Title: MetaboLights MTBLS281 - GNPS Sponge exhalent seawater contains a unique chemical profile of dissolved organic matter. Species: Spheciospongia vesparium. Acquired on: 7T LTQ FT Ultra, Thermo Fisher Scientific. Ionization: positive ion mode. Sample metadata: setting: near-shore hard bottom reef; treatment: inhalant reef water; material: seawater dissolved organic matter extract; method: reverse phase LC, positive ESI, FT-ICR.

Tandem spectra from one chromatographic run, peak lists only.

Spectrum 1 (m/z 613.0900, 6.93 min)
595.181;999, 594.234;507, 596.196;193, 569.295;146, 590.070;116, 577.005;115, 576.153;108, 533.017;97, 593.699;83, 549.131;81, 550.226;77, 567.104;76, 568.225;69, 498.113;68, 591.218;66, 578.171;61, 523.104;59, 603.461;56, 559.099;54, 566.311;52, 541.275;45, 505.076;44

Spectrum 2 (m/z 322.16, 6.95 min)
304.137;999, 276.019;228, 305.026;171, 278.051;111, 286.132;100, 262.057;93, 230.098;73, 258.114;72, 242.070;47, 260.032;47, 287.149;37, 277.073;37, 294.111;36, 263.116;35, 279.079;35, 250.215;34, 290.176;31, 222.123;30

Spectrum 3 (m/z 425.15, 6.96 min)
407.078;999, 408.184;272, 406.181;199, 379.166;158, 381.129;152, 389.127;151, 380.173;77, 363.218;75, 397.219;42, 382.143;40, 365.173;39, 393.174;37, 364.065;35, 361.087;34, 348.192;33, 362.234;33, 346.141;32, 394.446;30

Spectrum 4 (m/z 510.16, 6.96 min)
492.099;999, 493.213;242, 466.137;169, 474.998;146, 474.008;129, 491.297;124, 464.079;93, 448.274;63, 465.226;43, 446.082;42, 457.180;34, 501.252;32, 430.528;32

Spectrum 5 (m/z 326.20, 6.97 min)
308.120;999, 309.102;180, 290.098;112, 282.057;110, 280.045;108, 168.176;71, 281.028;67, 294.117;58, 264.110;57, 166.005;51, 316.990;46, 194.218;45, 291.070;42, 266.126;40, 262.049;39, 150.117;34, 269.173;34, 270.096;32, 283.064;31

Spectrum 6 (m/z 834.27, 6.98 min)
816.073;999, 790.171;342, 797.137;254, 769.706;132, 815.376;126, 407.999;101, 780.850;90, 785.153;88, 614.357;79, 297.081;72, 744.660;71, 701.868;69, 687.419;66, 798.010;66, 820.439;64, 733.070;62, 554.336;61, 391.895;59, 467.967;57, 430.153;56, 526.286;55, 789.427;54

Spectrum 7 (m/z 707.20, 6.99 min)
689.204;999, 688.591;796, 671.167;356, 663.160;275, 690.193;181, 645.111;110, 561.370;101, 664.227;84, 672.296;83, 661.440;78, 406.371;72, 662.350;70, 617.547;68, 675.190;66, 588.096;65, 646.352;61, 361.152;58, 560.559;52, 643.173;51, 541.723;50, 622.085;50, 635.053;48

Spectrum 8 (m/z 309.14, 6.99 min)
291.098;999, 290.220;254, 292.028;164, 265.134;110, 273.047;106, 263.143;87, 248.036;70, 264.067;66, 247.063;65, 249.084;60, 281.148;54, 250.076;49, 279.121;40, 262.078;38, 277.044;34, 245.157;31

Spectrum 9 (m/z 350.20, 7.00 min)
332.191;999, 333.076;344, 304.074;241, 306.103;213, 288.186;129, 305.200;120, 314.153;111, 331.171;79, 290.227;75, 286.306;58, 291.187;53, 314.985;52, 318.136;50, 289.136;50, 246.113;48, 307.144;47, 278.124;37, 268.197;32, 263.037;31, 276.212;30

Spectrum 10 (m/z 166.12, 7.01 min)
104.932;999, 147.964;144, 123.973;65, 137.945;58, 148.991;46, 57.927;35

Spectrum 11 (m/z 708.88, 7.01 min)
691.131;999, 690.110;898, 665.011;248, 664.200;167, 699.247;148, 692.075;118, 644.902;116, 673.360;93, 646.861;87, 663.362;75, 622.554;73, 645.793;71, 672.761;70, 584.993;67, 674.159;64, 559.039;62, 672.140;61, 628.997;59, 641.149;57, 573.056;54, 384.108;54, 678.340;54

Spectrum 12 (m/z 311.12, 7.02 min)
293.140;999, 294.067;213, 265.038;144, 275.107;98, 267.019;77, 283.069;69, 266.033;65, 302.211;64, 251.095;51, 247.196;46, 237.234;41, 249.180;40, 278.978;33, 252.063;30
